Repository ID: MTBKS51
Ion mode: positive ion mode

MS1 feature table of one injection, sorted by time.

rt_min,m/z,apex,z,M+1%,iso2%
11.25,184.986,3.7e1,-,-,-
11.26,186.961,8.0e1,-,-,-
11.26,149.955,4.9e1,-,-,-
11.26,143.962,3.9e1,-,-,-
11.26,102.014,3.5e1,-,-,-
11.28,128.952,4.5e1,-,-,-
11.28,184.990,3.8e1,-,-,-
11.31,151.951,3.2e1,-,-,-
11.33,111.521,3.5e1,-,-,-
11.36,184.986,4.9e1,-,-,-
11.37,158.004,9.4e1,-,-,-
11.40,154.993,3.3e1,-,-,-
11.41,115.967,3.2e1,-,-,-
11.48,130.968,5.0e1,-,-,-
11.48,154.989,4.5e1,-,-,-
11.49,335.281,3.2e1,-,-,-
11.53,184.986,4.7e1,-,-,-
11.53,100.509,3.8e1,-,-,-
11.55,139.989,4.9e1,-,-,-
11.56,186.964,7.1e1,-,-,-
11.59,154.994,3.3e1,-,-,-
11.60,335.283,4.9e1,-,-,-
11.70,101.071,3.4e1,-,-,-
11.72,440.363,4.3e1,-,-,-
11.73,154.993,3.1e1,-,-,-
11.74,528.409,7.6e1,-,-,-
11.76,149.954,4.7e1,-,-,-
11.78,141.962,5.5e1,-,-,-
11.80,151.953,3.5e1,-,-,-
11.83,454.378,4.2e1,-,-,-
11.84,143.961,3.2e1,-,-,-
11.85,616.464,3.8e1,-,-,-
11.88,423.333,3.7e1,-,-,-
11.91,498.397,4.6e1,-,-,-
11.93,379.305,4.8e1,-,-,-
11.93,113.015,3.7e1,-,-,-
11.95,401.293,3.5e1,-,-,-
11.96,572.439,7.1e1,-,-,-
11.97,186.965,5.9e1,-,-,-
11.97,485.393,3.8e1,-,-,-
12.00,335.281,6.9e1,-,-,-
12.00,380.336,3.6e1,-,-,-
12.00,401.284,3.5e1,-,-,-
12.01,542.430,4.9e1,-,-,-
12.01,277.177,3.5e1,-,-,-
12.01,154.987,3.4e1,-,-,-
12.02,141.962,5.6e1,-,-,-
12.02,616.470,4.7e1,-,-,-
12.02,441.362,3.4e1,-,-,-
12.04,153.957,4.0e1,-,-,-
12.06,128.952,3.8e1,-,-,-
12.08,454.376,6.3e1,-,-,-
12.08,335.284,5.6e1,-,-,-
12.09,498.404,5.8e1,-,-,-
12.10,396.331,6.5e1,-,-,-
12.11,440.361,1.1e2,-,-,-
12.12,401.293,3.4e1,-,-,-
12.13,366.322,5.3e1,-,-,-
12.14,542.434,4.9e1,-,-,-
12.16,572.434,8.4e1,-,-,-
12.17,616.463,5.6e1,1,34,-
12.18,573.450,3.6e1,-,-,-
12.21,441.363,4.6e1,-,-,-
12.22,410.350,6.6e1,-,-,-
12.24,529.417,4.7e1,-,-,-
12.24,130.965,3.8e1,-,-,-
12.25,410.354,6.6e1,-,-,-
12.25,423.331,4.9e1,-,-,-
12.25,445.315,3.7e1,-,-,-
12.25,468.385,3.2e1,-,-,-
12.26,467.353,3.4e1,-,-,-
12.27,498.400,6.7e1,1,33,-
12.27,423.336,5.9e1,-,-,-
12.27,542.429,4.3e1,-,-,-
12.28,141.961,4.9e1,-,-,-
12.28,380.333,4.7e1,-,-,-
12.28,349.296,3.3e1,-,-,-
12.29,396.336,7.8e1,-,-,-
12.29,379.307,6.9e1,-,-,-
12.29,366.325,6.4e1,-,-,-
12.29,143.962,3.8e1,-,-,-
12.30,454.376,8.0e1,-,-,-
12.30,424.354,3.7e1,-,-,-
12.30,291.250,3.0e1,-,-,-
12.30,140.997,3.2e1,-,-,-
12.31,111.521,4.9e1,-,-,-
12.33,277.183,4.5e1,-,-,-
12.33,401.293,3.5e1,-,-,-
12.34,396.331,6.6e1,-,-,-
12.35,182.969,4.9e1,-,-,-
12.38,143.965,3.2e1,-,-,-
12.39,498.407,4.4e1,-,-,-
12.39,141.988,3.2e1,-,-,-
12.41,149.955,6.4e1,-,-,-
12.42,498.395,3.6e1,-,-,-
12.43,556.446,5.0e1,-,-,-
12.43,182.963,4.7e1,-,-,-
12.43,154.994,3.4e1,-,-,-
12.44,572.445,4.6e1,-,-,-
12.48,153.957,3.0e1,-,-,-
